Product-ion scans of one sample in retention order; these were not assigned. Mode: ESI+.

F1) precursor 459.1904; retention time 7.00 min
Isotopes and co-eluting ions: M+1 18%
**minor (10-30%)** 72.083 104.105 134.050 155.094 177.042 184.078
**major (30-70%)** 84.046 102.061 112.055 130.052 183.078 259.106
**dominant (above 70% of base peak)** 148.065 241.095

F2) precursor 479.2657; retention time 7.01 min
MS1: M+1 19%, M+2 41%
**trace (below 10%)** 84.046 100.050 115.089 116.074 144.080 175.121 186.085 204.092 232.154 258.166 259.147 359.221
**major (30-70%)** 276.178
**dominant (above 70% of base peak)** 479.268

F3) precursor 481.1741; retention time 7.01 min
**minor (10-30%)** 70.069 102.059 147.117 154.053 171.083 226.166 258.166 334.116 352.129
**major (30-70%)** 217.092 276.178
**dominant (above 70% of base peak)** 189.096 244.169 479.265

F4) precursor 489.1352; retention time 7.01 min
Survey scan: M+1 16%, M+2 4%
**trace (below 10%)** 86.096 104.107 112.052 226.090 246.037 280.103 489.129
**minor (10-30%)** 378.089
**major (30-70%)** 184.080 360.074
**dominant (above 70% of base peak)** 264.050

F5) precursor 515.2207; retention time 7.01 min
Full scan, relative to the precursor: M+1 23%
**trace (below 10%)** 97.031 123.058 149.046 184.080 226.094 280.110 360.077 378.086 489.294 497.069
**minor (10-30%)** 264.047
**dominant (above 70% of base peak)** 180.093

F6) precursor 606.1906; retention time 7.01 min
**minor (10-30%)** 169.105 184.062 186.087 202.080 204.096 235.022 298.155 332.153 333.079 355.086
**major (30-70%)** 180.091 477.138 588.099
**dominant (above 70% of base peak)** 403.193

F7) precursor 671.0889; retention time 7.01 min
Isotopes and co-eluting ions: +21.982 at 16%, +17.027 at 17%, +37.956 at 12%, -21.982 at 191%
**trace (below 10%)** 58.982 169.074 180.091 226.092 346.052 348.089 370.063 439.263 588.096 606.315
**minor (10-30%)** 324.073 403.193 606.121
**dominant (above 70% of base peak)** 347.031

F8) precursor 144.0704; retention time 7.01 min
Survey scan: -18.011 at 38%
**dominant (above 70% of base peak)** 42.018 46.025 47.048 53.039 54.054 54.994 57.900 58.982 60.047 65.042 70.064 81.039 113.033 126.058

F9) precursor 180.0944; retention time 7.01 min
**minor (10-30%)** 70.070 81.048 93.012 94.044 96.950 105.090 107.031 119.059 120.081
**major (30-70%)** 45.035 135.064 152.062
**dominant (above 70% of base peak)** 56.964 57.071

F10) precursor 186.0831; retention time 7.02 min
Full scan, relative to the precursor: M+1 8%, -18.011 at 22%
**minor (10-30%)** 42.035 43.018 55.056 69.035 70.064 81.034 83.016 84.048 84.994
**major (30-70%)** 68.052 80.055 98.063 126.060
**dominant (above 70% of base peak)** 96.047

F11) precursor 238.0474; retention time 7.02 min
**minor (10-30%)** 70.068 85.011 86.008 87.046 98.063
**major (30-70%)** 73.029 114.000 125.076 126.065 132.019 148.997 156.015 184.013
**dominant (above 70% of base peak)** 102.987

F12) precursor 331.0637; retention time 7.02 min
**minor (10-30%)** 97.030 113.987 123.063 129.105 130.090 135.032 136.064
**major (30-70%)** 70.068 181.075 225.064 251.044 287.064
**dominant (above 70% of base peak)** 98.985 207.052

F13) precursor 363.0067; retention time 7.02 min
**trace (below 10%)** 70.031 99.060 136.934 176.063 177.073 227.122 229.088
**minor (10-30%)** 148.067 191.074 230.073 248.085 248.964
**major (30-70%)** 247.105
**dominant (above 70% of base peak)** 136.067

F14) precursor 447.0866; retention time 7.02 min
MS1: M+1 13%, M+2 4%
**trace (below 10%)** 97.031 324.073
**dominant (above 70% of base peak)** 112.053

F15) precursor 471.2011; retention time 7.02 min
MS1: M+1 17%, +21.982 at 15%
**minor (10-30%)** 91.042 102.059 116.070 130.055 146.088 147.080 172.068 208.077 209.100 225.098 273.115 309.148 324.068
**dominant (above 70% of base peak)** 112.053

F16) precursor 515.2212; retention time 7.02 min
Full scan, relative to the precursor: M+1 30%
**trace (below 10%)** 40.939 70.066 72.940 80.055 98.036 123.061 129.106 130.053 135.067 138.073 149.055 225.100 498.254
**dominant (above 70% of base peak)** 180.091

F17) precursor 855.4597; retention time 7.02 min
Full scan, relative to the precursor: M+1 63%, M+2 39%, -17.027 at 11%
**trace (below 10%)** 75.899 194.989 225.883 240.136 253.079 323.189 462.538 508.701 515.280 532.979 572.227 732.355
**minor (10-30%)** 180.091
**dominant (above 70% of base peak)** 855.469

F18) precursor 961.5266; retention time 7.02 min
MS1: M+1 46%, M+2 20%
**trace (below 10%)** 151.119 300.823 344.001 372.180 416.075 431.401 477.691 593.120 611.996 619.256 855.753 856.115
**minor (10-30%)** 855.477
**dominant (above 70% of base peak)** 961.527

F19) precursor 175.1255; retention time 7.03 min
**trace (below 10%)** 43.054 56.050 57.897 71.073 72.082 84.050 86.008 88.078 98.063 100.990 110.983
**minor (10-30%)** 60.057 130.104
**dominant (above 70% of base peak)** 70.068

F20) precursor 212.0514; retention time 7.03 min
**trace (below 10%)** 43.030 43.920 69.045 86.075 158.093 164.926 177.114
**minor (10-30%)** 70.068 87.057 114.069
**major (30-70%)** 90.058 122.999 123.983
**dominant (above 70% of base peak)** 44.051

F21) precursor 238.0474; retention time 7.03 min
**minor (10-30%)** 55.020 73.034 74.994 86.991 114.005 128.023
**major (30-70%)** 126.058 132.019 138.002 156.013 174.031 184.017
**dominant (above 70% of base peak)** 102.988 121.001

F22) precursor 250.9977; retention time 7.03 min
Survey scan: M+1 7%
**trace (below 10%)** 41.042 59.053 68.051 85.030 98.058 114.056
**minor (10-30%)** 73.028 84.047 128.073 130.053 170.095
**major (30-70%)** 158.960 196.972
**dominant (above 70% of base peak)** 223.977

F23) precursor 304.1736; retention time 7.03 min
**minor (10-30%)** 60.057 69.072 102.058 111.121 115.092 123.056 124.059 156.074 227.107
**major (30-70%)** 70.068 84.047 116.076 130.055
**dominant (above 70% of base peak)** 175.124

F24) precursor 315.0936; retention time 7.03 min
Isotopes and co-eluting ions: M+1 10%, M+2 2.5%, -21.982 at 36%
**trace (below 10%)** 70.067 72.081 96.045 97.030 124.040 137.112 138.056 154.015 211.076 239.070 271.098
**minor (10-30%)** 182.049 257.081
**dominant (above 70% of base peak)** 315.094

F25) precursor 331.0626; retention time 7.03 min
**minor (10-30%)** 56.966 70.066 98.987 123.058 182.051 195.049 251.046 257.081 287.075
**major (30-70%)** 181.073 207.054 225.066 269.058
**dominant (above 70% of base peak)** 315.092

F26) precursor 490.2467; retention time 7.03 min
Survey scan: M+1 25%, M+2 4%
**trace (below 10%)** 115.089 184.081 201.100 241.132 264.047 265.053 273.129 322.158 357.197 361.074 374.183 455.204
**minor (10-30%)** 375.209
**dominant (above 70% of base peak)** 490.246

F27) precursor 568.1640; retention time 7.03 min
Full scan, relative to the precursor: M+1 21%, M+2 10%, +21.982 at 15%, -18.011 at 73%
**trace (below 10%)** 136.043 271.033 318.070 346.063 490.242
**minor (10-30%)** 211.078 231.055 243.052 245.065 306.089 475.120
**major (30-70%)** 550.145
**dominant (above 70% of base peak)** 177.040 421.101

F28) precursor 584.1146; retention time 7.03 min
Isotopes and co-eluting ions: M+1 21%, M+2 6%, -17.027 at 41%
**trace (below 10%)** 177.038 209.065 211.082 227.075 231.051 292.989 306.086 307.044 421.101 475.120 550.155
**minor (10-30%)** 274.983
**major (30-70%)** 405.032
**dominant (above 70% of base peak)** 97.030

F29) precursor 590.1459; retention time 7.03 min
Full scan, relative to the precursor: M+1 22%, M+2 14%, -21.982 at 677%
**trace (below 10%)** 97.033 278.084 296.103 317.028 362.052 404.068 427.008 443.091 515.104
**minor (10-30%)** 405.024 428.010 461.097
**major (30-70%)** 572.136
**dominant (above 70% of base peak)** 590.142

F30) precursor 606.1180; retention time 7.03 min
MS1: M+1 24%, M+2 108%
**trace (below 10%)** 126.061 138.061 141.108 187.085 202.075 204.096 205.097 298.155
**minor (10-30%)** 477.150 572.132
**major (30-70%)** 403.193 588.099 590.145
**dominant (above 70% of base peak)** 606.121

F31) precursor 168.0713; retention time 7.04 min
**minor (10-30%)** 41.042 43.060 81.049 87.871 91.917 93.066 94.070 96.070 109.061 122.056 125.109 150.053
**major (30-70%)** 45.037
**dominant (above 70% of base peak)** 95.063

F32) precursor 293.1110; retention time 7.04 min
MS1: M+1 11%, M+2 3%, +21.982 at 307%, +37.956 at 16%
**trace (below 10%)** 42.035 56.052 60.045 74.062 101.051 102.056 104.075
**minor (10-30%)** 86.062 88.041 114.057
**major (30-70%)** 160.066
**dominant (above 70% of base peak)** 132.071

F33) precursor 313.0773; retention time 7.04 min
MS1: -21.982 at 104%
**minor (10-30%)** 74.058 78.066 86.061 91.058 95.066 112.091 114.057 138.107 154.088 180.039 198.042
**major (30-70%)** 156.030
**dominant (above 70% of base peak)** 132.072 160.067

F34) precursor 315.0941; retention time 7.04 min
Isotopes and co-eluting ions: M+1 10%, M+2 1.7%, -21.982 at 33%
**trace (below 10%)** 70.066 72.082 97.033 124.040 136.041 137.112 138.056 154.016 156.029 239.077 256.074
**minor (10-30%)** 182.049 257.085
**dominant (above 70% of base peak)** 315.092

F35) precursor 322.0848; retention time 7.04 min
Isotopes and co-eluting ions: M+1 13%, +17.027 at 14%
**trace (below 10%)** 84.047 109.080 110.053 113.054 130.058 154.083 156.094 182.077 199.082
**minor (10-30%)** 153.072 256.104 315.094
**dominant (above 70% of base peak)** 155.086 181.070

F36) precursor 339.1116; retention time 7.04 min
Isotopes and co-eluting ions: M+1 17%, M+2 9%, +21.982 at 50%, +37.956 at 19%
**trace (below 10%)** 109.080 135.062 153.069 154.076 156.094 185.046 239.098 322.085
**minor (10-30%)** 131.049 182.075 257.108
**major (30-70%)** 256.101
**dominant (above 70% of base peak)** 155.084 181.068

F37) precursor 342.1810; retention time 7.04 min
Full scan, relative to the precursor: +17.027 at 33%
**trace (below 10%)** 69.034 70.067 113.037 155.086 181.066 227.075 245.123
**dominant (above 70% of base peak)** 97.031

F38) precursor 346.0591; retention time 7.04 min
**minor (10-30%)** 84.080 104.108 112.055 113.048 120.965 137.069 245.173
**major (30-70%)** 70.066 98.987 119.013 134.037 248.102
**dominant (above 70% of base peak)** 97.031 136.065

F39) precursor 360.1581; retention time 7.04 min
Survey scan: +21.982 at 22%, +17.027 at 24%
**major (30-70%)** 81.036 85.030 97.037 102.058 109.033 112.094 116.076 123.058 125.074 145.057 181.075 185.097 245.120
**dominant (above 70% of base peak)** 70.066

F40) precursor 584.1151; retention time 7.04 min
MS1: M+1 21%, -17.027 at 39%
**trace (below 10%)** 70.069 113.042 123.056 131.961 177.004 178.960 209.063 227.077 289.041
**minor (10-30%)** 274.983 292.994 307.049
**major (30-70%)** 405.024
**dominant (above 70% of base peak)** 97.031

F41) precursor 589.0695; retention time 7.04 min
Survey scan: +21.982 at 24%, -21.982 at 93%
**trace (below 10%)** 72.082 97.034 129.101 147.117 200.934 249.059 258.157 276.168 286.147 292.994 296.962 314.149 405.032
**dominant (above 70% of base peak)** 427.010

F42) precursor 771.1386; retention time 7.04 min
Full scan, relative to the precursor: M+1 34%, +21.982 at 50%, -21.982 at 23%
**trace (below 10%)** 64.970 93.096 112.053 130.112 135.000 200.940 227.209 247.916 276.147 296.977
**minor (10-30%)** 427.010 447.094
**major (30-70%)** 589.299
**dominant (above 70% of base peak)** 324.068

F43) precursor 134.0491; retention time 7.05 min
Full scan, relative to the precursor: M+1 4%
**trace (below 10%)** 42.017 44.013 45.001 47.020 52.980 54.014 78.007 88.045 111.114
**minor (10-30%)** 43.022 46.035 64.928
**major (30-70%)** 70.029
**dominant (above 70% of base peak)** 74.025

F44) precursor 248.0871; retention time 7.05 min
**minor (10-30%)** 41.038 56.049 72.083 73.031 97.030 98.989 101.027 102.059 130.048 150.060
**major (30-70%)** 137.069
**dominant (above 70% of base peak)** 84.043 136.064 138.058

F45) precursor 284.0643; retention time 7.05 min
**minor (10-30%)** 68.030 69.039
**major (30-70%)** 84.046 98.062 108.045 136.070 138.063 168.068 169.063 194.159 206.030 210.094
**dominant (above 70% of base peak)** 110.076 126.058

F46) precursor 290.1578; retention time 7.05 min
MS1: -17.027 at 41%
**major (30-70%)** 60.059 70.073 72.081 75.023 84.047 85.047 86.047 88.040 116.074 170.099 215.053 290.157
**dominant (above 70% of base peak)** 158.096 175.126

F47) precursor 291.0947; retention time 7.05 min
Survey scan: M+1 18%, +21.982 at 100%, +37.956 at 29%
**trace (below 10%)** 43.018 43.936 70.029 96.048 116.039 147.122 175.126 185.063 231.991 245.063
**minor (10-30%)** 74.024 130.058 134.047
**dominant (above 70% of base peak)** 88.040

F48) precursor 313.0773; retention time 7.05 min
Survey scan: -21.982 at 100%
**minor (10-30%)** 86.062 109.917 116.073 119.015 134.053 136.064
**major (30-70%)** 58.038 70.029 91.056 198.042
**dominant (above 70% of base peak)** 88.042 95.064 130.053 156.030

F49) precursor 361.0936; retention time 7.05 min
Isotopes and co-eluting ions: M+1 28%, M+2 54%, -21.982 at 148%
**trace (below 10%)** 70.067 123.055 147.114 177.068 187.116
**minor (10-30%)** 136.065 152.040 167.051 195.081 211.084 251.073 270.122
**major (30-70%)** 278.079
**dominant (above 70% of base peak)** 296.093

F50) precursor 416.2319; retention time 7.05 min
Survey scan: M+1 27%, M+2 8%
**trace (below 10%)** 71.084 155.091 170.064 213.098 252.107 398.216
**minor (10-30%)** 129.106 147.115 173.096 185.099 204.142 416.235
**major (30-70%)** 70.067
**dominant (above 70% of base peak)** 301.198

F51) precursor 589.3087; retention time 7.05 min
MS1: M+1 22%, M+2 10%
**trace (below 10%)** 70.069 129.108 147.115 200.938 240.151 258.154 276.168 286.159 314.977 375.230 416.224
**minor (10-30%)** 314.142
**major (30-70%)** 427.004
**dominant (above 70% of base peak)** 589.302

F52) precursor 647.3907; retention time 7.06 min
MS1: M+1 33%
**trace (below 10%)** 42.047 83.003 103.022 126.065 126.907 129.106 138.055 244.184 329.232 427.007 532.319
**minor (10-30%)** 589.302
**major (30-70%)** 444.301
**dominant (above 70% of base peak)** 647.388

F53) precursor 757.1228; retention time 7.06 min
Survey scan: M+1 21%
**trace (below 10%)** 129.104 232.098 250.107 410.048 428.053 444.118 444.301 647.392
**minor (10-30%)** 136.069 508.025 622.067
**major (30-70%)** 348.086 604.042
**dominant (above 70% of base peak)** 757.118

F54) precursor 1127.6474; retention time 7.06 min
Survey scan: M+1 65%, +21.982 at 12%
**trace (below 10%)** 47.964 121.029 200.851 250.096 267.219 348.084 424.684 444.097 448.077 604.063 757.133 783.421 1124.218
**dominant (above 70% of base peak)** 1127.646

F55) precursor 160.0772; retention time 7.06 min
**minor (10-30%)** 56.963 57.988 58.995 71.070 72.050 73.964 79.060 80.051 81.062 87.027
**major (30-70%)** 68.051 86.006 100.081
**dominant (above 70% of base peak)** 114.039

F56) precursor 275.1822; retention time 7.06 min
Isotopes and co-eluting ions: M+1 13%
**minor (10-30%)** 101.076 102.056 106.991 112.022 114.050 128.083 239.159 240.140 258.152
**major (30-70%)** 83.062 130.095 147.117
**dominant (above 70% of base peak)** 84.082 129.106

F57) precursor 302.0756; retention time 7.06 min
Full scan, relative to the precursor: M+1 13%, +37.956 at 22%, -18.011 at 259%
**trace (below 10%)** 60.046 96.051
**minor (10-30%)** 81.039 98.064 109.032 138.058 144.066 150.060 168.068 248.040
**major (30-70%)** 84.047 108.046 206.030
**dominant (above 70% of base peak)** 126.057

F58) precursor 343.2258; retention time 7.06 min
**trace (below 10%)** 42.035 56.050 69.036 70.067 126.057 141.106 158.102 175.121 240.238 255.155 343.226
**minor (10-30%)** 97.030 98.033
**dominant (above 70% of base peak)** 72.082

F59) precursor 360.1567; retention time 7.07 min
**minor (10-30%)** 84.082 85.028 91.041 97.033 98.039 109.033 185.099 197.104 213.091 245.129 285.188 343.185
**dominant (above 70% of base peak)** 70.065 72.080

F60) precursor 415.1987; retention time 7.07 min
**minor (10-30%)** 84.087 110.073 114.056 120.899 129.104 142.056 143.086
**major (30-70%)** 70.065 72.083 86.060 157.115 171.086
**dominant (above 70% of base peak)** 318.147 415.195

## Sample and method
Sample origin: Homo sapiens
Mass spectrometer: ABI Sciex 6600 TripleTOF
Genotype: wild type
Material: breast cancer cells
Strain: MCF-7
Sample: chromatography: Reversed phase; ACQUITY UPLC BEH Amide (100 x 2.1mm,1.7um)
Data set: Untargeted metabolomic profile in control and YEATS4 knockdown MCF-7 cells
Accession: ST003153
